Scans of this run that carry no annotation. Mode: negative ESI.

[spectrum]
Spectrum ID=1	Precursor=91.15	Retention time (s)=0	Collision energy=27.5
m/e;Relative intensity
59.02;59
70.93;99
89.04;27
90.97;999

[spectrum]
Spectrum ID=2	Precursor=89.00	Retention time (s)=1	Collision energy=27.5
m/e;Relative intensity
87.90;33
89.01;999

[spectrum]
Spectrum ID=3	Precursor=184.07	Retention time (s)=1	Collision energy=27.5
m/e;Relative intensity
57.12;51
68.94;217
72.94;48
74.07;101
89.05;747
92.19;110
93.09;82
97.20;82
100.94;180
108.78;222
113.19;46
125.00;62
137.02;85
139.04;579
140.00;127
140.99;185
154.06;109
154.99;116
165.01;999
165.86;245
166.95;228
184.10;43

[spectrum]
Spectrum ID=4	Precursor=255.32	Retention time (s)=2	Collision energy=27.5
m/e;Relative intensity
94.88;31
121.01;53
129.95;62
152.93;20
155.03;16
168.96;25
174.11;49
191.87;78
193.14;127
195.21;86
196.10;24
211.16;199
212.16;36
225.41;27
227.41;42
228.14;18
233.09;178
236.84;999
237.88;309
244.96;102
246.92;171
255.14;144

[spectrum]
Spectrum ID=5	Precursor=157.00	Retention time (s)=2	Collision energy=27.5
m/e;Relative intensity
71.04;8
101.11;16
111.12;17
111.88;14
113.02;102
128.94;17
138.98;74
157.13;999

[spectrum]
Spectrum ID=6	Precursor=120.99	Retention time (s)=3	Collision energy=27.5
m/e;Relative intensity
77.03;26
120.95;999

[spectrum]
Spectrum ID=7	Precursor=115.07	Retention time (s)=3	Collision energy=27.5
m/e;Relative intensity
61.02;6
97.04;37
114.97;999

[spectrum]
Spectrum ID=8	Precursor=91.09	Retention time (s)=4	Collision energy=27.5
m/e;Relative intensity
58.99;55
70.91;67
88.96;29
90.96;999

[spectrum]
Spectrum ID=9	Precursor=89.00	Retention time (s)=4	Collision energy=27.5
m/e;Relative intensity
87.87;35
88.88;999

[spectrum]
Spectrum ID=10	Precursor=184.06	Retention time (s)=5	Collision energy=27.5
m/e;Relative intensity
57.00;98
60.08;69
69.04;62
72.97;71
89.02;999
92.14;73
96.99;196
100.91;95
109.13;72
113.05;189
121.02;312
122.96;77
136.97;113
137.78;64
139.08;873
140.18;167
141.08;298
154.84;266
164.58;208
165.19;530
165.92;156
167.03;143

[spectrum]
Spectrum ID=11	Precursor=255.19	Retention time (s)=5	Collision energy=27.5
m/e;Relative intensity
133.18;32
143.12;42
147.96;49
183.12;26
192.10;31
192.98;75
211.17;65
211.88;110
233.40;120
236.23;326
236.94;999
238.12;109
242.85;42
246.46;13
255.38;599

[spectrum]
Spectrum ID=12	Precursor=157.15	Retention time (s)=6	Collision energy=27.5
m/e;Relative intensity
71.02;11
72.95;6
95.13;6
96.92;14
99.85;19
100.90;12
111.02;8
112.14;20
113.02;80
114.01;28
116.82;13
126.14;6
129.00;14
138.15;27
139.06;45
142.01;11
157.06;999

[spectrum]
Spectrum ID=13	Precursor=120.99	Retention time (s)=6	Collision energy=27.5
m/e;Relative intensity
77.05;22
93.01;9
120.92;999

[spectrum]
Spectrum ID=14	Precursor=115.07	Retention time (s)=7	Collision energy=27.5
m/e;Relative intensity
71.06;18
96.99;26
114.87;999

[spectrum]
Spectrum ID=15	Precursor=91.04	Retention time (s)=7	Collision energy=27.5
m/e;Relative intensity
59.03;47
70.85;68
88.87;49
91.00;999

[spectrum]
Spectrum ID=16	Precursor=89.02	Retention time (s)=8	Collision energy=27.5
m/e;Relative intensity
88.00;53
88.95;999

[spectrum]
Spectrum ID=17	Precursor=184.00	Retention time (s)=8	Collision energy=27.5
m/e;Relative intensity
56.93;48
68.81;101
89.10;486
92.14;40
93.10;27
100.92;109
109.05;156
112.84;63
120.96;44
122.31;55
124.99;142
133.01;55
135.29;70
139.05;999
140.09;43
142.95;41
153.20;43
153.94;86
154.96;122
165.01;719
165.94;389
183.99;115

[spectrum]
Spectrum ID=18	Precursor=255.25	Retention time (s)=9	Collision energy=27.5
m/e;Relative intensity
111.15;58
112.64;38
145.57;43
155.05;28
157.21;24
164.80;13
168.81;10
171.16;14
194.95;11
197.22;53
209.02;11
210.50;118
211.28;161
219.14;15
235.99;153
236.88;999
238.04;34
240.30;10
241.72;26
245.89;72
255.10;217

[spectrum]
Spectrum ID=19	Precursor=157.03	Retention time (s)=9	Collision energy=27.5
m/e;Relative intensity
97.96;15
111.04;6
112.90;82
116.97;27
125.97;6
126.90;19
128.99;20
136.99;5
139.13;24
157.13;999

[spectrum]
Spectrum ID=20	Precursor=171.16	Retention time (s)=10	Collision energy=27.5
m/e;Relative intensity
59.10;14
75.06;8
81.12;14
82.80;11
98.13;10
101.13;16
108.02;17
124.02;7
125.07;57
126.18;91
127.06;295
127.97;21
131.05;9
139.17;12
141.15;28
141.97;8
143.05;17
150.91;19
151.93;22
153.11;178
154.13;62
171.09;999

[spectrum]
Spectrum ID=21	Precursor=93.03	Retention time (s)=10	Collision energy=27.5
m/e;Relative intensity
92.10;25
92.97;999

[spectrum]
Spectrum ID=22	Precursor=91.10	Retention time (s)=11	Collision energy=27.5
m/e;Relative intensity
58.93;45
71.00;97
89.06;31
90.90;999

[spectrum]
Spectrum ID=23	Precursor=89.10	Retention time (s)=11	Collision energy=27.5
m/e;Relative intensity
70.88;9
88.91;999

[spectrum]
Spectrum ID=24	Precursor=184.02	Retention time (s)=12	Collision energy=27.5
m/e;Relative intensity
56.93;66
68.99;127
84.98;78
89.02;438
93.10;95
100.45;80
101.13;55
107.35;64
108.86;122
109.91;81
114.12;59
123.92;108
125.13;76
132.76;73
139.09;999
140.18;157
141.07;89
151.52;56
153.00;81
154.93;115
165.14;714
166.00;140

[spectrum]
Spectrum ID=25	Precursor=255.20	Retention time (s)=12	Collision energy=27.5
m/e;Relative intensity
111.90;19
112.88;29
127.06;50
138.71;15
157.07;31
183.15;51
192.20;16
198.62;34
209.35;20
210.12;60
211.10;163
219.27;63
222.11;16
232.38;42
236.02;31
236.87;999
237.83;143
245.48;89
246.68;47
254.94;270

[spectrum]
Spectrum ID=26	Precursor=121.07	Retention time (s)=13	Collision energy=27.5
m/e;Relative intensity
76.91;18
120.94;999

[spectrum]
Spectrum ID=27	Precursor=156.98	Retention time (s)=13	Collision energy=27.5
m/e;Relative intensity
85.02;10
87.00;9
94.99;15
99.00;21
113.04;78
116.77;17
124.86;10
127.13;18
127.98;14
138.11;7
139.00;48
157.11;999

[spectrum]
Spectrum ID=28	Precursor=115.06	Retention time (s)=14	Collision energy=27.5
m/e;Relative intensity
70.99;13
97.07;26
114.98;999

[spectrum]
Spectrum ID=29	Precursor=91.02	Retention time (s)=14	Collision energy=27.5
m/e;Relative intensity
58.99;28
71.01;69
88.96;36
90.91;999

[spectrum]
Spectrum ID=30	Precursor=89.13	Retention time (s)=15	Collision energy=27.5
m/e;Relative intensity
88.05;62
88.91;999

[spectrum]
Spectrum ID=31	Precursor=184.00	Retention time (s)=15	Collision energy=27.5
m/e;Relative intensity
85.35;61
89.00;719
92.90;110
94.98;66
100.96;158
109.12;296
111.03;77
123.30;63
123.94;60
125.03;75
139.05;811
139.87;65
143.12;55
146.19;75
150.96;63
152.98;94
154.03;67
154.87;158
164.99;999
166.01;371
167.07;82
184.04;65

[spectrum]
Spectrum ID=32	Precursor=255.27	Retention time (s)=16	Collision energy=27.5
m/e;Relative intensity
138.02;146
154.96;14
164.87;46
192.29;100
193.10;19
197.16;26
198.95;38
210.90;195
212.11;36
218.90;47
225.16;21
232.74;40
235.89;146
236.86;999
238.03;52
245.91;31
246.99;266
255.05;763

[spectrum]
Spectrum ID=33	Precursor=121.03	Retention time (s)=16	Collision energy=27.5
m/e;Relative intensity
76.93;35
121.02;999

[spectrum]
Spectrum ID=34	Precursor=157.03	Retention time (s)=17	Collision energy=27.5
m/e;Relative intensity
58.95;8
99.00;24
111.19;35
112.84;59
139.02;99
157.02;999

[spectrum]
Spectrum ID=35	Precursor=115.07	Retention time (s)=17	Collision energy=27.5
m/e;Relative intensity
86.95;7
96.48;15
97.10;16
115.01;999

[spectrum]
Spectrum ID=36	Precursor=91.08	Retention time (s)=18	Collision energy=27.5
m/e;Relative intensity
58.94;48
70.94;69
88.99;21
90.94;999

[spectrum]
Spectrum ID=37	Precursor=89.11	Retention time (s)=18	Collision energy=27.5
m/e;Relative intensity
88.14;111
88.92;999

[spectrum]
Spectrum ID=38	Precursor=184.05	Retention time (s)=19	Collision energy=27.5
m/e;Relative intensity
56.74;48
68.99;74
72.86;53
89.01;890
91.93;176
92.95;55
100.94;46
108.97;91
111.15;92
125.00;122
132.18;60
139.01;999
140.06;169
141.12;60
142.23;56
150.40;71
152.95;136
154.13;113
154.95;69
165.00;584
166.30;124
167.07;49

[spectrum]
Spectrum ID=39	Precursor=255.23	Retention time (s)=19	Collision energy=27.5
m/e;Relative intensity
137.10;22
192.77;68
193.37;13
197.24;14
210.96;121
214.89;32
224.09;23
234.97;18
236.82;999
237.82;133
246.00;25
255.11;288

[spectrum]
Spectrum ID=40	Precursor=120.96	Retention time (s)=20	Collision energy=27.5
m/e;Relative intensity
77.00;26
120.96;999

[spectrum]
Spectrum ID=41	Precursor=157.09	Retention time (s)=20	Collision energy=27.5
m/e;Relative intensity
112.94;79
129.10;14
138.26;14
138.95;36
139.92;6
157.03;999

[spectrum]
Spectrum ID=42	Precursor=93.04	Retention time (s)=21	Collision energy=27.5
m/e;Relative intensity
93.01;999

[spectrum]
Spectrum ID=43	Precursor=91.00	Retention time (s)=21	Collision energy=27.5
m/e;Relative intensity
58.85;54
71.00;76
89.00;31
90.95;999

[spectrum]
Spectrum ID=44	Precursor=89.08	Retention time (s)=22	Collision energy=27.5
m/e;Relative intensity
87.95;76
89.02;999

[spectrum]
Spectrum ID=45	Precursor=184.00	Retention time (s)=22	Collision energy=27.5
m/e;Relative intensity
69.35;106
87.09;33
89.00;877
92.92;42
98.96;123
109.07;102
111.42;31
112.58;36
125.13;115
136.85;89
139.11;999
140.13;64
141.18;121
142.07;53
147.10;30
155.09;44
155.92;52
157.11;43
164.98;597
165.98;40
167.06;95
183.95;66

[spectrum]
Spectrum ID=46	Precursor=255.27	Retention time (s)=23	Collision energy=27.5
m/e;Relative intensity
165.02;12
167.71;25
169.08;34
174.02;28
181.15;11
192.19;46
193.18;80
209.81;41
210.95;63
221.20;19
225.04;15
226.74;18
231.98;55
236.24;199
236.95;999
237.99;42
239.82;27
240.89;57
242.88;23
245.23;34
246.98;173
255.12;266

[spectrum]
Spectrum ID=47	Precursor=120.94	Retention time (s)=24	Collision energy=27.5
m/e;Relative intensity
76.94;42
120.90;999

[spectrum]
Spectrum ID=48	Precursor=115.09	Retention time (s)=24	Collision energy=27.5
m/e;Relative intensity
70.98;14
96.93;8
114.87;999

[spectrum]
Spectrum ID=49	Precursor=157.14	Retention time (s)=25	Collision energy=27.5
m/e;Relative intensity
95.07;40
96.86;7
100.94;9
111.02;18
111.93;6
113.05;70
114.11;8
116.96;10
128.09;12
135.01;7
138.29;14
138.97;44
156.98;999

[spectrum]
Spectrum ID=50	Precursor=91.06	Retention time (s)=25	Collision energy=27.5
m/e;Relative intensity
58.99;44
71.00;92
88.91;35
91.02;999

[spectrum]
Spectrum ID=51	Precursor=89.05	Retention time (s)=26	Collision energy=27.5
m/e;Relative intensity
71.01;5
88.95;999

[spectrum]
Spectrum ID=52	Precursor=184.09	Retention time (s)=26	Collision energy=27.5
m/e;Relative intensity
57.01;33
68.96;66
82.81;75
88.94;966
97.06;135
108.88;312
111.99;39
112.94;69
123.18;51
123.90;39
125.07;121
135.16;35
137.14;45
139.04;999
140.00;243
141.32;81
153.05;37
155.18;162
156.10;59
165.01;521
166.06;68
167.21;97

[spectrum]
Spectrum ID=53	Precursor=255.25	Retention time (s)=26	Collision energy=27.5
m/e;Relative intensity
112.98;39
136.90;34
152.82;29
193.37;32
196.99;100
209.80;33
211.06;224
212.13;60
224.22;50
226.23;35
227.10;43
228.08;54
231.92;78
232.93;51
236.22;482
237.03;999
237.86;225
239.95;30
244.94;29
245.57;39
246.54;34
255.07;306

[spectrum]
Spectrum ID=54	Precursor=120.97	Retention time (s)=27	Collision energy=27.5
m/e;Relative intensity
76.98;32
120.98;999

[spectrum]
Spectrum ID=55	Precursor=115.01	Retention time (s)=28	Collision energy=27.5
m/e;Relative intensity
113.92;61
115.00;999

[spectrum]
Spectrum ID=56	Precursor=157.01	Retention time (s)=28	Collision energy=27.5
m/e;Relative intensity
75.09;8
95.09;14
100.63;13
111.15;10
112.99;97
126.12;9
126.93;7
137.94;14
138.91;88
157.07;999

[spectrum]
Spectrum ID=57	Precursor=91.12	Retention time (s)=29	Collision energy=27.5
m/e;Relative intensity
58.82;34
70.93;74
88.94;38
91.04;999

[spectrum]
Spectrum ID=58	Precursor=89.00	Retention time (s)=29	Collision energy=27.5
m/e;Relative intensity
58.91;5
88.86;999

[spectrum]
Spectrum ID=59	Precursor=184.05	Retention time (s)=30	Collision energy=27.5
m/e;Relative intensity
57.01;41
68.95;133
73.10;100
89.00;693
91.80;92
92.84;75
97.07;37
97.97;79
101.08;38
112.25;43
112.90;90
122.93;152
123.80;86
124.95;134
139.02;903
139.99;216
140.94;126
156.13;39
158.83;59
165.11;999
166.07;49
167.08;114

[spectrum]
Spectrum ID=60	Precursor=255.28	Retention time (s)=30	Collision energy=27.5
m/e;Relative intensity
89.07;27
112.94;40
117.28;17
137.05;12
155.05;12
183.35;22
193.11;15
197.07;92
211.01;72
227.95;11
236.82;999
238.01;90
238.80;11
245.83;56
246.50;68
255.06;112

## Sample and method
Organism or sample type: Rattus norvegicus
Mass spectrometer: Thermo Q Exactive Orbitrap
Study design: Study of cerebral metabolite pools in rat brain after acute cocaine injection and after withdrawal following repeated cocaine, compared with controls.
Material: brain tissue
Method: negative mode, reversed phase C18-PFP
Sample: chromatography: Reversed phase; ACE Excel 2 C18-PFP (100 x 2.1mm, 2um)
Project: Cocaine administration and withdrawal
Accession: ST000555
